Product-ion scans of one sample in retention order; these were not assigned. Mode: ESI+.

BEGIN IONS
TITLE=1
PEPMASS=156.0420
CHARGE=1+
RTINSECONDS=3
57.9714 16
72.9377 273
73.9383 19
74.0970 133
86.9734 17
90.9482 165
108.9586 69
113.9639 494
114.9658 30
130.0628 117
131.9742 298
132.9578 24
132.9741 22
133.9747 27
156.0420 999
END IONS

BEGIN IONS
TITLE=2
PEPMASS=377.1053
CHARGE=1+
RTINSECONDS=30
61.9869 35
70.0658 51
84.0813 123
86.0968 88
129.1023 110
130.0863 56
173.1289 40
215.1391 46
235.1474 42
303.0670 96
377.1056 999
END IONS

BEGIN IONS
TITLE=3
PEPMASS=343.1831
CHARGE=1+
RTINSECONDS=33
70.0657 202
72.0814 122
84.0449 53
84.0814 95
86.0970 113
110.0718 67
116.0709 107
129.1024 99
183.1125 80
200.1392 85
210.1357 62
269.1480 96
308.1488 64
343.1838 999
END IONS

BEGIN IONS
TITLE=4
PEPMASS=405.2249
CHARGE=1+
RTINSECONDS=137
56.0763 31
70.0657 40
84.0818 52
242.1153 44
294.0792 48
387.2129 174
405.2242 999
END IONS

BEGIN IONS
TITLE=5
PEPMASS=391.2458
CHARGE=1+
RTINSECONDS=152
54.9244 50
84.0815 122
86.0971 140
87.1006 74
104.0533 127
149.0236 224
161.9938 64
173.1279 73
387.7863 69
391.2457 999
END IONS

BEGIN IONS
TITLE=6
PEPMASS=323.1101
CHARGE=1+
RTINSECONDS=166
50.0276 69
84.0809 113
86.0968 165
124.0761 77
138.0902 72
166.0870 92
173.8732 76
198.1128 77
240.9546 62
248.0662 154
271.0073 64
279.0526 70
305.1496 79
323.1103 999
END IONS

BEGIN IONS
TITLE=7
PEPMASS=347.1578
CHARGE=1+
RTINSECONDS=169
72.0409 30
85.0656 34
86.0969 135
148.0725 48
180.1020 62
204.0629 321
209.2024 42
233.1487 43
288.1673 48
311.1993 62
329.2124 62
347.1573 999
END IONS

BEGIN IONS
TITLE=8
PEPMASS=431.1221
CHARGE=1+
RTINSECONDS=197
70.0663 49
86.0970 50
224.0657 999
225.0705 75
293.1836 48
349.1498 322
389.2316 113
390.2322 45
431.1207 48
END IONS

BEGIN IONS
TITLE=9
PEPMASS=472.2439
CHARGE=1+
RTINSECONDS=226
54.0675 10
85.9154 12
124.0757 50
168.0648 65
180.1017 999
181.1055 54
303.1699 318
304.1737 21
342.7954 20
346.1462 15
347.1597 312
348.1628 29
356.2789 16
439.5126 17
472.2424 43
END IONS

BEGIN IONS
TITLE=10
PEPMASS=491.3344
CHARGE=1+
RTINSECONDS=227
56.0125 51
66.9071 59
109.1014 80
182.8474 66
224.1924 71
294.3495 69
382.0045 72
391.2263 76
470.9748 68
491.3383 999
END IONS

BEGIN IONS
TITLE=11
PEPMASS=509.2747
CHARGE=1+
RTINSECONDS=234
61.9819 27
92.0927 29
120.8636 33
126.0917 32
144.0805 302
168.1019 127
180.1016 999
181.1062 41
217.0967 110
227.0807 36
293.1858 61
305.1863 32
END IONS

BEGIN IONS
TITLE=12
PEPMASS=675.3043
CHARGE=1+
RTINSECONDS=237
59.0071 62
139.8632 76
140.0682 156
180.1019 999
264.2079 78
338.9432 83
383.1271 443
END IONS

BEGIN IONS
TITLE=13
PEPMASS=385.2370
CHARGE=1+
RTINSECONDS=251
81.0704 92
95.0860 77
107.0857 97
119.0856 93
121.1014 111
133.1015 91
145.1013 158
147.1170 166
157.1010 102
159.1165 117
171.1166 100
173.0960 999
175.1116 74
183.1168 75
185.1324 76
187.1118 319
189.1274 106
191.1064 413
195.1379 73
197.1326 73
207.1376 316
227.1424 76
272.1860 100
339.2311 147
349.2154 285
367.2259 435
367.2653 101
385.2350 572
END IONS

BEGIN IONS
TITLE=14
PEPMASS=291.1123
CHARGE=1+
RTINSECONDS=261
183.0679 15
289.0968 999
291.1124 714
END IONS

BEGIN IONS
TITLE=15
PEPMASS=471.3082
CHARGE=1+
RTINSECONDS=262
55.0358 41
95.0860 42
105.0697 52
107.0854 62
109.1014 82
121.1014 64
429.2635 60
431.2787 94
471.3134 999
END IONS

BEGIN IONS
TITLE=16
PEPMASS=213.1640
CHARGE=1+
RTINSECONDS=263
70.0659 76
79.9017 62
88.0763 82
95.0859 95
119.0851 61
143.0857 119
157.1012 185
171.1164 135
213.1633 999
END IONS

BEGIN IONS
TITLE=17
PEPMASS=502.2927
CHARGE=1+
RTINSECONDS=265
140.0675 30
210.9023 10
286.7443 11
394.6515 12
467.3997 13
479.7133 12
483.3051 17
485.3203 12
494.1519 11
502.2947 999
END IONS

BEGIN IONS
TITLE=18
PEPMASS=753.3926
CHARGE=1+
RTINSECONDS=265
67.0255 68
67.0300 61
71.0934 55
78.9679 66
100.9121 67
126.0915 112
180.1016 999
181.1055 94
192.1020 68
276.0969 625
595.3412 116
END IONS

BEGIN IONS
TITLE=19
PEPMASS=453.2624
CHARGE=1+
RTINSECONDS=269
81.0705 63
95.0862 64
107.0861 127
109.1017 105
120.9311 60
121.1012 76
336.1315 66
453.2588 999
END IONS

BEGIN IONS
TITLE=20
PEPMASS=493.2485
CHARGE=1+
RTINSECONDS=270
64.9542 91
109.1015 136
149.9096 114
285.8029 116
411.2212 153
429.2306 295
447.2408 828
465.2526 999
END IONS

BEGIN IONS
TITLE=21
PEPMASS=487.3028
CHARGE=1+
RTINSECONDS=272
169.1275 23
353.0399 22
451.2783 32
469.2918 131
487.2993 999
END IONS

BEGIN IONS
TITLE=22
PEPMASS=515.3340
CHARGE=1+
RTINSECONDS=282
215.7889 254
497.2833 999
END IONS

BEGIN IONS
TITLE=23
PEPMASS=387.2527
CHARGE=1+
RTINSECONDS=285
81.0704 109
93.0703 92
95.0860 146
105.0702 76
107.0856 132
109.1015 90
119.0857 165
121.1011 125
123.0802 82
133.1012 105
145.1017 93
147.1166 131
157.1015 88
159.1170 158
161.0959 80
173.0959 170
215.1424 82
243.1373 101
245.1534 105
261.1487 78
287.2004 130
323.2376 115
333.2205 235
351.2315 689
352.2335 75
369.2417 999
370.2455 181
387.2506 896
END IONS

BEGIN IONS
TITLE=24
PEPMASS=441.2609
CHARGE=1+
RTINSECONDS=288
52.0051 40
77.9978 42
81.0706 53
91.9662 40
93.0703 54
95.0861 58
107.0859 71
109.1014 134
119.0857 95
121.1012 47
133.1017 60
135.0797 57
145.1010 114
147.1173 57
149.0951 60
249.1620 49
253.1947 56
441.2587 999
END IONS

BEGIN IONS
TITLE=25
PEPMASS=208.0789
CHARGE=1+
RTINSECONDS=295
53.0665 39
77.0924 41
84.9602 136
105.0707 53
147.1168 138
149.0596 131
188.1630 53
190.8300 48
203.9388 64
208.0791 999
END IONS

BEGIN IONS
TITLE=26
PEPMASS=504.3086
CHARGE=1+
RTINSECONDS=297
50.9820 53
61.9453 63
183.0827 76
312.3901 80
399.1604 84
440.3138 223
504.3094 999
END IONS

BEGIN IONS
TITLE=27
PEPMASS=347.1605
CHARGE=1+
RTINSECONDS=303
51.9031 53
57.8907 67
168.0650 169
180.1016 999
END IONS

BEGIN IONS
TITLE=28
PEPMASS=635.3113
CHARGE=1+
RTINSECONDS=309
91.9003 15
164.0467 16
180.1019 52
206.0487 17
218.0567 10
224.0592 205
242.0698 113
254.0694 55
331.1335 155
343.1394 73
349.1430 999
350.1462 84
361.1420 38
367.1537 511
368.1556 50
372.1591 60
385.1423 85
456.2157 114
457.2182 19
510.2272 178
511.2300 23
635.3152 52
END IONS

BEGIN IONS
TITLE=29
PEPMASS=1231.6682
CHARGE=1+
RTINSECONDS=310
54.0107 14
69.8908 15
73.0707 12
95.0430 13
102.1247 14
224.0591 77
225.9218 23
242.0696 30
331.1311 82
343.1310 18
349.1432 999
350.1456 73
361.1437 43
367.1537 510
368.1570 47
372.1602 36
385.1432 120
403.1531 21
456.2157 120
510.2276 164
511.2303 23
595.0800 19
635.3144 47
743.7820 18
770.0224 16
1100.5608 18
1207.1108 18
END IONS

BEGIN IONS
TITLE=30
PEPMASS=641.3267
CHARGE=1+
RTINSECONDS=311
87.9206 11
153.1960 11
162.0897 15
180.1030 12
202.0841 11
212.0655 397
224.0655 999
225.0691 43
245.8908 12
315.1675 174
316.1715 16
337.1493 746
338.1516 41
343.2207 12
349.1487 154
355.1627 19
442.2107 12
621.3217 13
641.3257 31
END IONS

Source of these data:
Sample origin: Rattus norvegicus
Acquired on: Q Exactive
Study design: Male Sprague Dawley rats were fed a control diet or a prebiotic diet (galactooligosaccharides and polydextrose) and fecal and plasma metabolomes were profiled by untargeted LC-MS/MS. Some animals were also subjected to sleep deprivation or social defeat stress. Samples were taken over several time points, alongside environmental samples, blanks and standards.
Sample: sleep: sleep deprivation; method: C18 reverse phase, positive mode, Q Exactive; latitude and longitude as deposited: 42.06 N, 87.67 W; strain: Sprague Dawley; material: feces; extract: methanol-water methanol-water (1:1); treatment: control diet; time: time point 4
Study: ONR Primary - Stool and Plasma
Accession: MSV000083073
